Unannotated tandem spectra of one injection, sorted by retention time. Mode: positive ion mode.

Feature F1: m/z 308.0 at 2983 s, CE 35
- main peaks: 307.7

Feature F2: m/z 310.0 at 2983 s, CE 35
- main peaks: 309.7
- other peaks: 291.7	290.8	293.0	128.8	231.8	278.7	250.0	268.7	251.9	224.8	234.9	196.9	237.0	264.7	194.1	258.2	230.1

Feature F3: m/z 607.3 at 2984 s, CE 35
- main peaks: 607.0

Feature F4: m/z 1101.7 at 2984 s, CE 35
- main peaks: 666.0	1044.1	665.0	1084.3
- other peaks: 893.0	648.0	892.0	647.1	486.0	485.1	1085.5	971.2	746.0	607.1

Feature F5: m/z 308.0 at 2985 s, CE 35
- main peaks: 307.7

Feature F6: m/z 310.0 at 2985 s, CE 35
- main peaks: 309.6
- other peaks: 291.7	292.9	251.9	253.9	268.8	161.0	264.0	283.8	250.0	203.9	288.8	274.7	282.0

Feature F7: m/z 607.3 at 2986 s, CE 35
- main peaks: 607.0

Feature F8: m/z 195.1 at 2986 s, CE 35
- main peaks: 194.7
- other peaks: 176.8	136.8

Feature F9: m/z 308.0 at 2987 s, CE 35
- main peaks: 307.7

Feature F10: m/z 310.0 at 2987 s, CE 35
- main peaks: 309.6
- other peaks: 267.7	291.9	292.9	273.9	209.8	291.0	289.0	250.9	252.1	282.1	254.1	263.7

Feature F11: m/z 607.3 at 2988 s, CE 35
- main peaks: 607.0

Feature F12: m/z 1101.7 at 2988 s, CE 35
- main peaks: 666.1	665.0	1044.1	1084.3
- other peaks: 648.0	893.2	892.2	647.0	1043.3	485.0	860.1	971.1	486.0

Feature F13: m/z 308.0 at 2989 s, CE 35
- main peaks: 289.7	279.8	266.9	290.8
- other peaks: 263.9	281.9	250.1	233.9	271.0	207.8	228.8	199.9	244.2	248.9	173.8	235.1	305.7

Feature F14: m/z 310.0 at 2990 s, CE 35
- main peaks: 309.6
- other peaks: 291.8	281.9	293.0	252.1	263.7	289.8	199.9	297.7

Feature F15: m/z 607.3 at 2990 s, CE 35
- main peaks: 607.0

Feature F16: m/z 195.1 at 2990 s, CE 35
- main peaks: 194.7
- other peaks: 177.1	152.9

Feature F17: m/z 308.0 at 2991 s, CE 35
- main peaks: 307.7

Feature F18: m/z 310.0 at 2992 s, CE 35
- main peaks: 309.7
- other peaks: 291.8	292.8	288.8	281.8	263.8	251.9	301.0	303.7	286.3	264.8	283.9	265.8

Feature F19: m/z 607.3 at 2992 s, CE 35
- main peaks: 607.1

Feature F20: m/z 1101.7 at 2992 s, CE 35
- main peaks: 666.0	665.1	1044.2	1084.3
- other peaks: 893.1	648.0	892.2	1043.5	646.9	859.9	485.0	485.9	608.0	1083.7	835.2

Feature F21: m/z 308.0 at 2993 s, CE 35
- main peaks: 307.6
- other peaks: 290.9	289.7	279.7	243.9	288.3	273.0	272.2	245.1	277.9	235.9	251.0

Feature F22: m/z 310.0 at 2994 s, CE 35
- main peaks: 291.9	292.9	281.8
- other peaks: 250.1	252.0	251.3	178.0	207.9

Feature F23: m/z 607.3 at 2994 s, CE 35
- main peaks: 607.1

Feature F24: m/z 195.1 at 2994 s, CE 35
- main peaks: 193.0

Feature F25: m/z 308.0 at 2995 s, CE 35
- main peaks: 307.7

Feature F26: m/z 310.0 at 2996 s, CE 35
- main peaks: 309.7

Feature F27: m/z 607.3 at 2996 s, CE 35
- main peaks: 607.0

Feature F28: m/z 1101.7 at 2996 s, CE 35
- main peaks: 666.1	665.0	1084.3	1044.2
- other peaks: 893.1	892.0	648.1	1043.6	646.9	485.1	486.0	835.1

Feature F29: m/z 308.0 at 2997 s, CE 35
- main peaks: 307.6
- other peaks: 290.8	272.9	266.8	272.1	302.8	261.7	249.9	137.9	279.9	258.8	197.9	172.9	169.0	280.8

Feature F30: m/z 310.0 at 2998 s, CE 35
- main peaks: 309.6
- other peaks: 293.0	292.0	291.3	250.0	213.8	199.8	300.2	282.8	301.0	290.1	191.8	217.9	175.9	220.8	201.8	173.9	171.9

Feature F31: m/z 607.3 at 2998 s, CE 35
- main peaks: 607.0

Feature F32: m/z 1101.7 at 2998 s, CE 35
- main peaks: 666.0	665.0	1044.2	1084.3
- other peaks: 893.2	647.1	892.3	648.0	1043.6	485.9	860.2	608.1	971.2

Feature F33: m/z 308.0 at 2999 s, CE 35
- main peaks: 307.6
- other peaks: 265.7	289.7	290.8	279.7	231.2	219.1	263.8	280.8

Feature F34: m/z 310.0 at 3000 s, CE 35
- main peaks: 309.6
- other peaks: 292.0	292.9	299.9	127.9	281.8	114.9	250.8	149.8	141.9	252.0	263.9

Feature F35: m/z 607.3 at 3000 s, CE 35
- main peaks: 607.0

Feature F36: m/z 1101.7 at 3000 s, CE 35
- main peaks: 666.0	665.1	1044.2	1084.3	893.1
- other peaks: 648.1	647.1	892.3	1043.5	486.0	485.1	971.2	664.5	860.1

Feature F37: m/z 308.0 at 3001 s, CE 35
- main peaks: 307.6
- other peaks: 265.7	290.9	265.0	279.8	290.2	272.2	261.8	194.8	230.1	272.8	139.0

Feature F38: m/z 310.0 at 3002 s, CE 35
- main peaks: 309.6
- other peaks: 291.9	293.0	281.8	291.0	274.8	123.0	263.9	235.1	258.8	197.9	139.8	290.0	252.2	266.2	207.9	134.9

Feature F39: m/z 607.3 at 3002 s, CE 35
- main peaks: 607.0

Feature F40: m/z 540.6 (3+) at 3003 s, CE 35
- main peaks: 534.7
- other peaks: 736.3

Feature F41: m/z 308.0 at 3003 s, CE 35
- main peaks: 307.6
- other peaks: 265.7	284.2	281.0	265.1	298.9	279.9	196.0	182.1	262.2

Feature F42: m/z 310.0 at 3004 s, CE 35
- main peaks: 309.7

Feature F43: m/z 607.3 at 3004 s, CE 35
- main peaks: 607.0

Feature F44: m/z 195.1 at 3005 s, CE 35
- main peaks: 181.9	87.9	177.8

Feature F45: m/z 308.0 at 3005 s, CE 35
- main peaks: 307.7

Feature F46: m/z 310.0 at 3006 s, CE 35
- main peaks: 309.7
- other peaks: 291.9	292.8	303.8	289.3	281.8	184.9	273.8	108.9	250.0	218.8	212.9	253.8	197.9

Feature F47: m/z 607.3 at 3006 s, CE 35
- main peaks: 607.0

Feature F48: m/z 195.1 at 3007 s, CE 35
- main peaks: 194.7
- other peaks: 150.9

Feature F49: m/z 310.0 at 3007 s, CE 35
- main peaks: 309.6
- other peaks: 291.8	289.3	295.1	293.1	291.0	248.8	282.8	135.8	237.8	263.9	274.3	281.8	117.9	290.1	270.0	154.9

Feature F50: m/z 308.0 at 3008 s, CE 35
- main peaks: 307.7

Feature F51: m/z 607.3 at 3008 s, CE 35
- main peaks: 607.0

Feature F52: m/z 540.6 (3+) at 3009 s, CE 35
- main peaks: 534.7
- other peaks: 736.3	535.6

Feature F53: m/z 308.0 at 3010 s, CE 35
- main peaks: 307.7
- other peaks: 265.8	290.8	287.3	294.0	298.8	272.3	247.0	249.0

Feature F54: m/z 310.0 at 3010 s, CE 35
- main peaks: 309.6
- other peaks: 292.0	293.0	281.9	249.7	264.1	193.0	166.9	251.8	274.1	205.9	156.9	231.9

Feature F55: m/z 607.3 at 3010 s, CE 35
- main peaks: 607.0

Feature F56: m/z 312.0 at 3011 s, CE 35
- main peaks: 311.6
- other peaks: 294.0	269.7	294.9	270.8	267.0	252.8	289.0	223.9	151.8	309.0	291.0	196.9	265.9	276.8

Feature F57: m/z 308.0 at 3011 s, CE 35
- main peaks: 307.7

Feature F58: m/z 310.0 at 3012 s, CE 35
- main peaks: 309.6
- other peaks: 268.9	292.0	282.9	251.9	282.0	301.2	291.1	140.0	274.0	175.8	247.9	265.8	184.0	292.7	289.9

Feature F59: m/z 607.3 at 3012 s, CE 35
- main peaks: 607.0

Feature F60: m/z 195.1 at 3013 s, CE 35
- main peaks: 194.7
- other peaks: 122.9	106.9

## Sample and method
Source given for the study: Solanum lycopersicum
MS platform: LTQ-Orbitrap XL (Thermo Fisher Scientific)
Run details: ecotype: Micro-Tom; dev stage: stage 3 fruit; tissue: fruit; organism: Solanum lycopersicum; cultivar: Micro-Tom
Title: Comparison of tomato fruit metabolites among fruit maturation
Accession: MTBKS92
